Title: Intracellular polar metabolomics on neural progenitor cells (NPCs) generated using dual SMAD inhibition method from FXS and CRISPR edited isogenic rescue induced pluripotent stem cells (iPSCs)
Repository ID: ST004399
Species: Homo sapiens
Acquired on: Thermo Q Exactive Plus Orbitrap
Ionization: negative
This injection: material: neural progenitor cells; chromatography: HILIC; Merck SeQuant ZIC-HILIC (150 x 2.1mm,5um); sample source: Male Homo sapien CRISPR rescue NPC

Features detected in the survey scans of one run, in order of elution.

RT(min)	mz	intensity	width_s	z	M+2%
6.70	199.062	1.1e5	21	-	-
6.70	176.082	9.2e4	6	-	-
6.70	178.072	8.1e4	11	-	-
6.71	238.108	9.5e4	86	-	-
6.73	288.021	4.5e5	12	-	-
6.73	149.045	3.8e5	33	-	-
6.73	78.965	3.5e5	117	-	-
6.73	139.006	2.4e5	56	-	-
6.73	135.011	1.6e5	79	-	-
6.73	145.061	1.2e5	43	-	-
6.73	143.070	8.5e4	53	-	-
6.73	242.041	7.6e4	17	-	-
6.73	317.112	7.0e4	16	-	-
6.73	484.880	7.2e4	35	-	-
6.75	187.108	2.6e5	14	-	-
6.75	140.071	2.0e5	101	-	-
6.75	94.976	1.6e5	9	-	-
6.75	128.009	1.1e5	10	-	-
6.75	133.991	8.4e4	70	-	-
6.77	91.029	5.9e5	6	-	-
6.77	383.123	4.8e5	11	1	3
6.77	105.018	2.4e5	29	-	-
6.77	267.066	1.9e5	40	-	-
6.77	432.009	1.8e5	13	1	9
6.77	367.118	1.8e5	33	-	-
6.77	163.039	1.7e5	17	-	-
6.77	124.006	1.4e5	63	-	-
6.77	196.028	1.3e5	23	-	-
6.77	119.975	8.2e4	11	-	-
6.77	229.072	7.2e4	69	-	-
6.78	391.155	1.7e5	15	-	-
6.80	202.048	3.3e5	16	-	-
6.80	135.044	3.2e5	43	-	-
6.80	109.028	1.0e5	101	-	-
6.80	119.049	8.6e4	10	-	-
6.80	150.055	7.6e4	26	-	-
6.80	413.999	1.5e5	14	1	10
6.82	93.033	5.7e5	80	-	-
6.82	133.051	4.5e5	9	-	-
6.82	204.088	1.5e5	33	-	-
6.82	153.030	9.1e4	31	-	-
6.82	203.013	8.6e4	31	-	-
6.82	203.056	8.5e4	6	-	-
6.82	140.045	7.9e4	10	-	-
6.82	213.077	7.9e4	17	-	-
6.82	180.077	7.4e4	11	-	-
6.85	193.090	1.5e5	34	-	-
6.85	222.044	1.4e5	21	-	-
6.85	140.001	9.2e4	11	-	-
6.87	174.954	7.8e5	66	-	-
6.87	94.991	1.2e5	6	-	-
6.87	136.990	9.6e4	36	-	-
6.87	172.969	9.0e4	39	-	-
6.87	179.034	7.0e4	16	-	-
6.89	156.943	3.3e5	62	-	-
6.89	142.040	1.0e5	19	-	-
6.89	176.082	9.7e4	11	-	-
6.89	215.056	7.0e4	23	-	-
6.92	152.001	6.1e5	70	-	-
6.92	111.008	5.0e5	74	-	-
6.92	155.946	4.7e5	64	1	-
6.92	77.968	4.3e5	94	-	-
6.92	234.921	2.4e5	56	-	-
6.92	79.956	1.7e5	31	-	-
6.92	151.039	1.1e5	93	-	-
6.92	169.051	1.0e5	21	-	-
6.92	191.093	9.3e4	21	-	-
6.92	232.028	7.6e4	13	-	-
6.92	185.046	7.4e4	34	-	-
6.92	172.051	7.1e4	7	-	-
6.92	126.018	7.0e4	27	-	-
6.94	233.924	3.3e5	59	-	-
6.94	90.970	2.7e5	90	-	-
6.94	94.003	1.4e5	14	-	-
6.94	259.130	1.3e5	17	-	-
6.94	76.003	1.1e5	7	-	-
6.94	154.061	1.1e5	47	-	-
6.94	134.017	9.5e4	29	-	-
6.94	110.043	9.2e4	11	-	-
6.94	158.035	9.2e4	9	-	-
6.97	206.030	2.6e5	24	-	-
6.97	174.961	1.8e5	63	-	-
6.97	245.043	1.4e5	12	-	-
6.97	148.014	1.2e5	103	-	-
6.97	99.044	1.1e5	104	-	-
6.97	215.093	7.8e4	9	-	-
6.97	360.087	3.1e5	11	-	-
6.99	540.189	1.0e5	12	1	-
6.99	360.130	8.1e4	13	-	-
6.99	195.051	7.8e4	30	-	-
6.99	332.147	7.0e4	21	1	-
7.01	216.098	9.5e4	21	-	-
7.01	175.072	9.0e4	19	-	-
7.01	228.099	8.0e4	19	-	-
7.01	209.030	7.6e4	26	-	-
7.01	117.054	7.3e4	21	-	-
7.04	135.023	1.4e5	16	-	-
7.04	92.974	8.8e4	77	-	-
7.04	126.055	7.9e4	34	-	-
7.06	348.087	4.8e5	11	1	4
7.06	169.097	3.1e5	80	-	-
7.06	197.092	8.5e4	19	-	-
7.06	252.100	7.9e4	23	-	-
7.06	78.973	7.6e4	39	-	-
7.08	72.992	2.6e5	107	-	-
7.08	188.057	1.9e5	23	-	-
7.08	166.061	1.5e5	30	-	-
7.08	165.018	1.4e5	69	-	-
7.08	103.998	1.1e5	103	-	-
7.08	170.046	9.1e4	27	-	-
7.08	149.035	8.9e4	21	-	-
7.08	177.033	8.4e4	17	-	-
7.08	417.155	7.6e4	13	1	-
7.11	71.012	7.7e5	11	-	-
7.11	136.050	6.5e5	33	-	-
7.11	133.051	6.5e5	10	-	-
7.11	110.035	4.0e5	36	-	-
7.11	190.072	3.9e5	11	-	-
7.11	198.078	3.3e5	36	-	-
7.11	146.035	2.8e5	30	-	-
7.11	239.140	2.3e5	94	-	-
7.11	94.003	2.2e5	7	-	-
7.11	123.044	1.9e5	106	-	-
7.11	206.103	1.8e5	16	-	-
7.11	76.003	1.8e5	6	-	-
7.11	138.030	1.7e5	14	-	-
7.11	146.054	1.6e5	26	-	-
7.11	196.062	1.5e5	19	-	-
7.11	120.019	1.2e5	20	-	-
7.11	203.093	1.2e5	16	-	-
7.11	191.093	1.1e5	17	-	-
7.11	158.035	1.1e5	16	-	-
7.11	169.051	1.0e5	7	-	-
7.11	158.071	1.0e5	19	-	-
7.11	104.024	1.0e5	9	-	-
7.11	97.003	9.8e4	6	-	-
7.11	298.990	9.6e4	11	-	-
7.11	349.162	9.5e4	10	1	-
7.11	162.030	9.5e4	33	-	-
7.11	177.041	9.4e4	27	-	-
7.11	141.066	9.3e4	11	-	-
7.11	121.003	9.2e4	7	-	-
7.11	137.046	9.1e4	9	-	-
7.11	203.056	8.6e4	30	-	-
7.11	188.093	8.2e4	6	-	-
7.11	178.072	8.0e4	31	-	-
7.11	172.051	8.0e4	6	-	-
7.11	140.045	7.9e4	19	-	-
7.11	372.151	7.8e4	11	-	-
7.11	197.082	7.8e4	6	-	-
7.11	180.077	7.5e4	13	-	-
7.11	147.055	7.3e4	17	-	-
7.11	268.104	7.3e4	13	-	-
7.13	148.990	2.7e5	13	-	-
7.13	95.013	1.4e5	29	-	-
7.13	148.062	1.2e5	20	-	-
7.13	110.043	9.6e4	11	-	-
7.13	199.061	9.5e4	20	-	-
7.13	417.188	8.2e4	14	1	-
7.13	165.066	7.6e4	36	-	-
7.14	366.109	2.0e5	7	-	-
7.14	221.012	8.5e4	13	-	-
7.16	367.106	7.7e5	10	1	-
7.16	239.003	9.5e4	20	-	-
7.16	242.052	7.7e4	11	-	-
7.16	95.009	7.0e4	14	-	-
7.16	290.088	3.2e5	19	1	-
7.18	141.018	4.3e5	49	-	-
7.18	315.094	3.3e5	7	1	-
7.18	94.976	1.9e5	6	-	-
7.18	327.057	1.9e5	13	1	-
7.18	123.901	1.7e5	13	-	-
7.18	171.077	1.5e5	14	-	-
7.18	155.009	1.4e5	11	-	-
7.18	386.973	9.8e4	21	-	-
7.18	323.079	4.7e5	10	1	-
7.18	293.049	1.3e5	7	-	-
7.20	243.062	2.4e5	19	1	-
7.20	383.114	1.5e5	11	1	-
7.20	164.038	1.3e5	20	-	-
7.20	322.083	1.2e5	10	-	-
7.20	308.995	9.4e4	11	-	-
7.20	154.050	7.0e4	9	-	-
7.23	78.917	6.2e5	6	-	-
7.23	133.051	5.4e5	6	-	-
7.23	196.074	1.6e5	10	-	-
7.23	94.992	1.5e5	19	-	-
7.23	211.073	8.4e4	10	-	-
7.25	129.055	1.4e5	113	-	-
7.25	180.059	9.7e4	27	-	-
7.25	164.071	7.2e4	17	-	-
7.27	255.822	5.8e5	4	-	-
7.27	93.033	5.6e5	16	-	-
7.27	257.819	5.4e5	4	-	-
7.27	259.816	2.1e5	4	-	-
7.27	89.013	1.0e5	7	-	-
7.27	146.024	9.0e4	19	-	-
7.27	256.059	8.8e4	13	-	-
7.27	297.823	8.5e4	4	-	-
7.30	270.946	1.9e5	10	-	-
